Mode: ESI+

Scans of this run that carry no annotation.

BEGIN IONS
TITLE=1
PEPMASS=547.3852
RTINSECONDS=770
522.067 52
505.017 38
503.861 44
489.811 113
485.835 57
479.231 62
471.784 50
468.398 38
419.352 73
412.835 41
381.794 64
366.978 39
347.167 49
328.924 44
327.021 70
324.214 44
323.189 61
323.153 249
307.011 49
306.153 129
306.142 191
305.181 54
305.139 999
298.347 132
272.936 59
226.953 271
226.057 54
225.055 85
225.045 120
216.937 37
216.922 75
211.932 43
211.035 57
211.026 82
208.116 38
194.941 51
END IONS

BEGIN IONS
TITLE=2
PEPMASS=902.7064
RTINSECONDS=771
900.760 41
899.787 92
898.788 69
623.495 85
622.543 48
622.490 378
621.560 42
621.483 999
603.518 38
602.514 74
601.510 238
600.574 37
600.553 29
600.508 349
599.561 28
599.504 765
430.915 31
303.238 78
303.226 68
264.240 33
263.237 146
226.951 96
END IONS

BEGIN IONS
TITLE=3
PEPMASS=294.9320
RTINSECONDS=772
293.279 47
293.205 80
293.106 54
279.257 73
277.171 149
267.251 58
265.004 65
261.115 113
250.180 102
237.166 94
236.942 76
229.202 51
227.061 91
226.952 999
226.890 80
226.052 200
225.102 131
225.084 156
225.050 392
220.132 98
220.023 113
210.954 69
208.881 98
204.107 73
203.109 174
203.071 225
198.989 87
197.894 98
197.132 76
196.935 76
END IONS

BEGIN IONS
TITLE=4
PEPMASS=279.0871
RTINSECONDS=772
261.125 62
261.066 46
250.985 46
250.224 70
239.025 48
238.894 72
237.022 72
236.035 50
235.175 55
230.137 46
221.060 79
221.028 58
220.061 216
219.179 96
219.107 58
219.089 43
219.056 197
205.025 108
203.070 34
203.011 50
202.043 180
201.092 62
201.045 999
199.993 74
196.995 72
196.001 65
END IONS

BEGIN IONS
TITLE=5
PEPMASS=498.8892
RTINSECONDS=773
489.801 19
473.918 21
456.191 23
440.835 19
440.812 19
430.913 28
415.865 22
407.028 19
387.991 19
380.961 21
368.944 42
362.926 161
361.090 27
361.027 28
355.011 26
336.934 19
325.843 21
294.936 26
294.924 26
293.044 66
288.922 30
283.172 67
269.878 38
267.937 21
265.931 21
265.041 19
261.190 19
251.867 32
232.911 19
229.223 24
228.957 24
227.960 20
226.996 26
226.951 999
225.051 169
198.955 34
END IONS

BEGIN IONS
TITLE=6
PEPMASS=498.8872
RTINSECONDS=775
469.799 34
430.841 22
402.022 19
366.984 18
362.990 24
362.928 172
362.867 30
362.030 37
362.023 44
362.017 29
361.027 122
342.934 24
333.892 29
327.202 20
316.870 18
310.914 19
310.067 18
309.248 18
299.808 18
294.942 49
294.873 29
293.042 26
290.788 20
284.185 44
283.167 25
265.053 19
244.904 25
228.952 39
227.957 29
226.983 70
226.951 999
225.052 103
221.151 18
206.976 18
200.953 29
195.074 21
END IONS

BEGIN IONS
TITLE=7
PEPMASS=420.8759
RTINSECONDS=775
403.881 157
395.003 143
384.249 152
383.206 143
381.855 157
373.135 143
366.242 116
361.919 139
361.191 121
357.275 143
352.835 121
347.194 130
339.975 143
332.874 125
318.901 130
306.860 139
288.142 148
284.911 152
284.144 134
283.922 139
282.966 116
281.231 139
266.998 125
266.798 143
262.984 134
260.920 143
254.978 184
243.141 148
239.157 116
226.956 202
225.077 134
225.055 206
218.918 363
216.972 188
216.922 999
195.141 134
END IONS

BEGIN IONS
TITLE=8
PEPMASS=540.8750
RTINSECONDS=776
516.339 123
482.931 112
453.863 106
452.865 153
446.031 116
414.945 109
408.905 109
404.916 303
404.851 102
404.066 106
382.804 99
362.913 245
362.895 109
356.959 102
338.926 109
336.981 211
336.929 999
331.889 112
330.842 112
327.202 590
311.052 201
304.964 112
299.059 116
290.874 99
288.921 310
284.976 99
269.880 99
268.938 102
261.269 109
233.902 99
226.950 900
225.045 184
216.933 133
208.903 109
202.961 99
200.952 893
END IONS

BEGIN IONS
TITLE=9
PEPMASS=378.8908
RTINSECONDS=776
377.325 268
348.913 305
345.100 398
339.030 268
337.980 564
335.143 268
325.327 684
322.943 999
314.990 268
303.032 259
296.942 278
279.897 278
278.930 250
254.880 296
254.018 314
252.956 250
252.870 259
251.871 296
251.094 296
251.043 250
250.088 583
242.925 684
240.898 259
235.159 296
230.199 250
226.948 305
226.898 435
226.887 574
223.118 250
211.206 278
208.894 444
208.883 472
204.939 296
197.893 500
197.154 314
195.123 814
END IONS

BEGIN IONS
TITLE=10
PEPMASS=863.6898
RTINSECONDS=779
860.754 66
830.823 52
770.810 43
769.383 45
733.689 43
683.981 46
664.976 43
654.721 52
646.848 60
605.853 51
600.507 70
599.495 74
584.482 50
583.472 161
564.492 52
563.489 69
561.478 66
516.465 47
479.945 43
475.105 43
473.954 49
465.831 43
444.939 43
430.914 133
365.107 56
362.929 114
352.897 54
291.232 50
284.959 75
242.939 80
242.924 92
232.898 85
226.952 999
226.224 78
226.049 43
198.976 68
END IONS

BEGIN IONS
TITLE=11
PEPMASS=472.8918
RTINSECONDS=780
471.344 109
450.890 103
426.025 103
413.266 122
366.995 103
336.945 128
336.793 100
333.036 94
325.172 100
306.924 97
302.813 94
294.913 465
292.922 103
288.923 184
286.930 144
271.891 91
270.995 106
268.863 97
260.884 100
251.890 112
244.099 172
227.952 91
226.965 262
226.950 453
225.063 100
225.049 134
224.116 100
223.124 178
216.925 156
201.954 91
200.996 103
200.973 153
200.953 999
199.993 97
198.968 100
196.883 94
END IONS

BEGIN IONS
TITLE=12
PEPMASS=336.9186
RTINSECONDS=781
335.194 190
312.046 159
309.941 214
304.310 246
304.230 174
303.792 159
298.934 198
298.035 182
294.922 222
291.175 262
281.865 174
280.905 262
279.897 214
270.980 174
268.268 190
268.120 166
266.086 159
261.299 214
261.264 230
258.993 159
254.889 309
245.120 674
244.870 198
234.924 293
226.950 182
225.050 999
223.106 174
222.878 182
221.910 182
218.043 151
212.215 159
209.080 190
206.874 285
200.953 460
198.847 182
195.909 206
END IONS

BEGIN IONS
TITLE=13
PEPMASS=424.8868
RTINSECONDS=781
397.895 34
380.908 40
357.914 34
356.920 48
356.906 62
354.955 36
331.917 37
305.194 35
298.844 32
291.162 31
290.929 37
290.903 34
289.933 32
289.006 39
288.977 37
288.923 295
265.046 33
263.123 68
254.907 32
247.137 58
246.122 137
245.155 69
245.117 999
240.148 34
239.200 37
239.166 58
239.150 186
238.949 40
226.949 47
225.048 54
221.092 40
220.934 282
217.140 37
204.090 36
203.071 315
196.128 32
END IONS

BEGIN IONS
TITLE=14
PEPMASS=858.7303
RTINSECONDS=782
858.733 168
841.740 103
614.956 93
600.502 128
599.508 423
585.484 278
566.899 183
563.488 110
562.571 148
562.499 170
561.520 168
561.490 536
518.967 90
490.858 108
420.880 153
414.434 85
398.834 88
398.823 88
388.905 120
381.895 118
378.906 88
374.369 90
370.870 85
352.902 115
302.217 130
294.934 120
288.928 213
274.948 105
263.237 323
246.230 88
244.939 120
226.970 258
226.953 999
225.217 88
216.923 215
200.951 100
END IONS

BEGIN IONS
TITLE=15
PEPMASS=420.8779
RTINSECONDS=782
419.353 376
407.918 224
404.660 246
368.040 232
358.955 210
353.106 239
344.944 181
342.988 203
335.898 210
324.979 210
316.039 195
302.992 217
296.001 203
294.793 217
292.909 181
285.030 188
282.964 232
278.897 195
272.980 268
271.906 188
260.028 203
254.973 188
251.002 203
248.110 188
240.193 232
232.902 203
226.950 999
225.049 746
217.000 188
216.929 485
216.925 731
216.920 405
216.899 195
215.074 217
204.956 326
200.953 362
END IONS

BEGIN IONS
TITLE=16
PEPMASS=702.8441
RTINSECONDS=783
691.281 56
566.890 286
566.000 48
550.018 61
498.896 192
498.878 87
496.999 108
457.893 71
445.323 51
438.001 88
437.899 49
430.917 655
430.825 68
422.941 51
386.957 49
384.955 48
380.913 72
370.988 49
364.083 64
362.925 251
362.036 55
361.034 64
350.986 52
313.720 54
288.921 65
267.261 48
242.924 75
226.985 54
226.953 999
226.058 71
225.056 156
216.914 74
208.907 49
200.956 91
198.966 80
198.947 80
END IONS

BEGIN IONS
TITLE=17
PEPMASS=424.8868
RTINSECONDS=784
423.237 45
395.013 44
363.809 35
361.317 36
355.002 60
331.912 31
324.333 39
321.006 33
318.798 44
316.881 35
316.867 38
294.935 42
290.034 37
288.928 312
286.916 52
277.159 36
258.936 34
246.135 51
246.120 126
245.262 33
245.158 31
245.143 128
245.119 999
241.155 31
239.181 31
239.151 156
227.960 53
227.211 35
226.952 182
220.955 31
220.934 247
218.919 96
203.100 38
203.075 147
200.951 30
196.128 37
END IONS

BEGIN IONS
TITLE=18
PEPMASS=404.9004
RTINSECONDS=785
403.389 154
391.342 138
389.180 154
387.307 138
377.902 154
371.192 143
360.322 138
357.969 133
356.294 159
346.934 179
336.962 143
328.815 164
311.049 133
311.032 246
308.127 143
306.930 143
295.156 159
286.984 159
283.260 133
278.971 154
270.980 143
269.955 282
269.016 174
266.988 128
250.958 128
242.924 128
231.809 138
229.072 179
220.951 149
209.179 133
208.982 138
204.961 143
203.066 128
200.977 133
200.952 999
198.998 154
END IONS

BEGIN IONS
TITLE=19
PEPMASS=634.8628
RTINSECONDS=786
569.381 72
498.941 46
489.869 37
464.916 38
464.788 39
444.976 65
430.921 228
430.917 310
430.911 259
430.843 50
414.876 35
414.842 36
403.961 35
402.920 37
363.932 55
362.920 380
362.025 46
361.024 91
361.005 39
335.092 47
328.773 35
327.052 47
314.965 37
314.901 44
294.956 61
265.046 62
262.923 48
253.960 36
247.032 35
242.923 45
228.959 50
226.987 53
226.951 999
225.053 223
216.925 43
200.956 46
END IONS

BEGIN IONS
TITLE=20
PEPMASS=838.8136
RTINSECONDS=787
836.958 48
802.906 42
723.817 39
702.948 76
702.878 120
673.010 41
634.877 92
624.912 42
566.900 91
566.885 95
533.854 56
498.909 60
498.885 41
494.961 44
465.220 39
442.915 63
430.915 207
425.782 39
424.911 45
363.931 51
362.929 215
362.025 39
361.023 42
322.874 41
301.211 68
298.064 44
294.958 50
294.940 56
286.988 64
264.926 42
233.176 58
227.965 68
226.953 999
226.047 45
225.056 41
200.951 70
END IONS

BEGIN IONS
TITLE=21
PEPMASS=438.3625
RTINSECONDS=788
402.090 120
388.052 84
384.964 96
378.825 93
374.799 99
371.162 138
345.982 87
344.986 284
343.005 84
332.872 90
325.011 180
324.828 227
322.965 93
318.922 93
308.885 90
306.141 203
300.896 132
293.158 84
285.022 90
282.989 90
281.225 84
280.974 87
253.943 102
243.939 105
241.153 99
240.145 168
239.193 111
239.151 999
236.909 84
228.137 84
226.947 150
219.173 90
218.109 90
216.919 111
211.025 87
195.126 230
END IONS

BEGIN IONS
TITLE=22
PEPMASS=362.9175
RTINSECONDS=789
361.328 77
345.271 86
344.248 121
329.287 74
327.182 80
326.913 83
319.940 71
318.925 80
316.903 83
302.164 83
302.148 77
296.865 74
295.948 106
294.935 65
293.871 83
280.920 74
266.878 71
266.121 71
265.909 68
250.122 80
246.007 71
227.955 142
226.996 65
226.953 999
226.913 77
225.886 89
225.048 124
221.133 83
207.119 71
206.846 80
205.003 80
203.057 163
199.988 62
199.158 80
198.968 74
198.866 130
END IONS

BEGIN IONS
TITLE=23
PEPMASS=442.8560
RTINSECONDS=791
397.065 209
396.260 225
395.003 201
386.936 232
380.298 263
378.658 240
373.946 232
373.085 201
370.994 449
355.902 217
346.983 225
338.835 232
329.092 201
321.009 263
319.076 225
309.997 201
309.889 225
307.907 256
306.896 418
306.846 209
288.921 434
276.970 287
274.938 209
266.918 209
264.896 395
243.153 263
243.003 225
238.928 271
238.904 921
236.906 263
230.885 201
226.953 999
225.054 349
219.889 279
219.177 217
198.956 410
END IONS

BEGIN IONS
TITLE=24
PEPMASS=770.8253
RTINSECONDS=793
732.556 46
702.864 88
673.391 47
636.809 54
634.880 171
634.873 109
634.851 47
592.899 46
590.917 53
567.894 56
566.891 251
524.482 51
522.996 50
499.894 73
498.926 49
498.890 159
497.017 65
430.932 108
430.908 273
420.887 58
414.854 46
409.899 63
388.931 56
383.003 56
362.930 192
294.948 47
288.922 50
256.958 58
242.930 78
229.012 53
227.947 45
227.171 53
226.952 999
225.065 100
225.054 103
198.959 81
END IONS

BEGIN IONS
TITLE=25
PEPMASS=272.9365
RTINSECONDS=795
271.202 234
256.233 180
255.159 187
249.861 101
248.848 86
246.103 94
242.972 180
241.117 117
233.877 195
225.091 211
225.052 999
223.095 265
219.175 148
217.156 180
214.231 101
213.092 203
211.203 226
211.070 336
206.109 180
203.889 265
200.899 86
197.006 219
196.081 211
END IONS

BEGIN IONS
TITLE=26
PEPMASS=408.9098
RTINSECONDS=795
406.289 102
406.136 85
393.319 71
377.230 80
363.000 77
360.967 85
350.000 85
343.331 82
339.047 74
338.960 74
320.905 71
312.052 74
311.037 123
304.996 107
302.907 82
297.016 77
288.925 71
287.823 82
285.177 88
278.953 74
277.898 80
272.987 77
272.945 118
267.212 104
231.111 71
226.947 170
226.054 88
220.180 77
211.041 88
209.104 85
207.075 80
205.104 74
204.960 198
197.076 71
196.128 71
195.123 999
END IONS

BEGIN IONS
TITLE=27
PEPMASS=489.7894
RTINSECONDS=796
459.312 122
449.088 139
444.371 135
435.876 152
422.944 160
406.815 122
391.965 148
389.144 122
362.916 122
357.020 131
355.010 122
354.909 126
352.893 249
334.922 139
326.811 122
324.955 177
317.934 152
312.947 135
311.256 143
309.176 160
304.887 207
302.808 122
299.906 160
288.920 640
247.924 122
226.964 253
226.951 999
226.056 253
225.052 438
220.935 126
218.913 245
216.921 409
213.204 118
200.955 228
198.970 122
196.042 122
END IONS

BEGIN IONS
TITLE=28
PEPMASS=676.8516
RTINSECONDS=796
663.465 94
663.445 132
607.395 111
562.006 85
540.892 261
533.882 77
493.344 66
484.018 70
476.932 68
472.902 382
470.908 73
439.207 79
430.912 90
410.920 66
404.974 73
404.911 292
400.874 71
382.966 68
362.927 177
346.028 64
340.166 66
318.991 64
318.905 98
307.026 62
258.970 107
244.994 71
232.896 107
227.964 62
226.987 73
226.952 999
226.063 64
226.052 107
225.055 233
218.920 120
200.972 139
200.951 442
END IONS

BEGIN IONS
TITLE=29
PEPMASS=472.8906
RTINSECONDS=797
471.373 129
471.342 73
427.179 96
423.879 83
414.970 73
414.262 81
413.280 182
407.025 129
401.865 91
391.327 91
379.025 121
375.016 126
363.908 83
317.871 76
315.906 76
311.034 106
296.976 76
294.916 225
280.884 83
271.005 76
270.978 131
268.898 290
266.878 73
257.028 86
241.155 116
236.918 91
227.876 83
226.952 426
226.893 172
225.052 356
216.926 73
208.885 156
206.894 71
200.951 999
199.147 76
198.958 184
END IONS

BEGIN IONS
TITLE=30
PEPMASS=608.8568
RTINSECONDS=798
591.355 88
590.321 81
564.986 112
541.488 83
540.907 101
540.879 92
506.859 101
496.998 110
472.915 90
472.895 180
451.005 90
447.008 81
430.914 149
406.911 77
404.912 468
402.899 97
399.904 108
378.911 149
362.927 106
362.030 88
338.840 85
336.927 961
309.281 227
293.966 85
262.996 81
261.044 77
258.279 81
256.959 124
253.944 83
230.963 108
226.978 106
226.953 999
225.054 382
216.926 140
206.978 124
200.950 590
END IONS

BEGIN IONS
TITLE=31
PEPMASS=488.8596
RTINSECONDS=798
486.352 98
459.939 104
450.302 111
447.817 101
439.755 111
422.871 91
421.814 101
407.937 104
406.871 98
402.906 91
391.351 98
385.802 98
383.062 117
362.225 94
355.082 114
354.815 98
326.936 91
323.978 91
309.108 98
308.995 111
307.931 98
288.915 192
286.907 107
284.973 101
272.990 111
272.856 91
269.966 91
254.050 91
244.971 111
226.953 999
218.921 143
216.941 101
216.927 179
209.117 98
205.049 91
200.954 241
END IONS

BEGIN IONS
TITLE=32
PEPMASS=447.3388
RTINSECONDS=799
422.003 99
419.867 99
418.965 103
402.934 107
396.870 140
395.015 120
389.712 132
362.919 107
360.967 116
354.912 120
349.227 128
346.965 116
344.378 161
336.922 99
322.965 107
322.912 124
320.954 124
315.232 103
310.040 99
309.879 103
309.860 128
303.040 103
294.053 99
283.002 111
279.035 99
267.189 116
250.900 99
244.939 132
244.928 120
243.067 95
243.029 103
242.926 999
226.955 528
225.053 186
210.948 103
198.959 107
END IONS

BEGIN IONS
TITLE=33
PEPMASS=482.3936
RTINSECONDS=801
482.401 136
471.794 82
453.788 77
453.240 80
450.266 80
440.886 77
440.846 111
422.321 100
412.874 85
403.337 77
380.824 77
366.948 80
365.089 80
362.922 234
357.943 93
343.007 85
322.338 80
320.929 85
308.183 80
301.213 155
288.925 188
288.914 136
284.183 139
283.200 116
283.177 628
275.258 77
270.970 80
251.198 95
250.956 77
244.968 77
239.146 95
226.987 85
226.953 999
226.876 95
225.055 175
212.028 160
END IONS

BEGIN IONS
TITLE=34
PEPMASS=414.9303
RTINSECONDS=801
413.365 225
413.303 225
413.266 608
387.984 999
370.019 225
363.202 225
355.852 216
350.149 250
347.082 233
345.080 241
345.012 350
320.910 325
317.953 233
301.143 225
300.885 216
296.860 233
288.927 350
284.116 208
282.920 233
278.953 216
277.893 225
276.980 258
272.952 233
271.250 333
269.011 241
268.058 258
267.965 241
264.847 216
226.964 241
226.952 749
225.070 275
220.057 225
211.168 233
210.919 208
197.222 216
195.136 258
END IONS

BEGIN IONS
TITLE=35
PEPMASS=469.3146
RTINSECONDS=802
467.316 139
466.545 134
426.797 139
424.198 139
414.970 148
400.780 153
398.833 134
371.230 139
336.925 134
335.048 139
334.900 129
330.847 139
328.815 125
320.883 153
313.251 125
312.076 129
306.854 143
294.925 204
294.877 125
292.941 153
288.924 324
283.175 999
282.938 129
267.101 129
262.927 148
245.117 555
240.874 139
233.888 153
229.213 125
227.977 125
226.945 157
225.050 277
218.925 199
200.952 638
199.005 190
194.938 245
END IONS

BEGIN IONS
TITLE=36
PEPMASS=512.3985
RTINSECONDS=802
489.816 182
489.801 440
471.790 357
426.806 145
426.787 174
408.803 137
381.796 328
379.886 133
374.959 133
336.805 216
330.845 220
328.203 319
327.200 999
308.893 166
306.933 199
306.919 187
306.889 415
305.141 137
300.950 220
272.952 149
265.108 133
261.180 133
256.952 129
249.063 141
242.928 323
235.934 129
227.068 129
226.951 924
226.891 203
225.052 203
219.009 124
210.912 145
208.951 137
205.062 133
203.068 149
198.958 377
END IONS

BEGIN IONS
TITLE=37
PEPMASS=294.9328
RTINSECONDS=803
280.105 108
271.222 91
248.962 52
247.028 121
233.816 52
233.072 87
228.975 104
227.966 104
226.975 143
226.955 999
226.053 294
225.077 251
225.067 272
225.053 623
220.010 143
216.959 52
213.888 69
208.954 121
203.137 56
203.071 151
END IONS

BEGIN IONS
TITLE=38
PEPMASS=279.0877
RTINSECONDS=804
277.202 58
277.176 71
277.125 92
238.069 65
236.026 65
235.887 34
229.935 71
223.028 52
219.089 60
219.058 798
218.030 50
215.011 44
209.078 55
208.808 31
207.103 86
205.020 68
203.001 94
202.054 194
201.909 34
201.046 999
197.214 52
197.044 86
194.995 71
END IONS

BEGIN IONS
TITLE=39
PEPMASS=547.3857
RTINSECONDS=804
489.806 130
475.418 51
459.942 57
453.786 65
435.053 65
419.347 58
399.824 56
398.836 80
368.985 53
368.892 51
365.152 54
362.930 59
361.031 97
342.876 74
330.803 59
325.014 58
324.154 58
323.170 94
323.146 386
323.097 50
318.796 53
308.810 50
307.144 55
306.141 139
305.197 53
305.140 999
298.344 80
288.923 65
288.913 86
272.975 53
272.949 77
272.944 56
226.953 416
225.051 154
216.921 71
198.961 59
END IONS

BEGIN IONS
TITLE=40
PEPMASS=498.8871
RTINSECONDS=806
497.381 46
442.955 19
430.843 20
430.025 22
427.926 23
381.804 20
370.372 19
364.931 20
363.953 23
363.942 21
363.031 23
362.931 164
361.032 61
361.011 30
357.147 20
327.198 20
322.952 24
319.894 29
315.017 19
313.908 32
308.885 33
296.941 36
294.937 82
294.922 26
293.092 27
293.040 38
283.171 73
265.161 18
265.046 28
228.959 34
227.059 47
226.980 101
226.952 999
225.051 180
219.000 20
211.170 19
END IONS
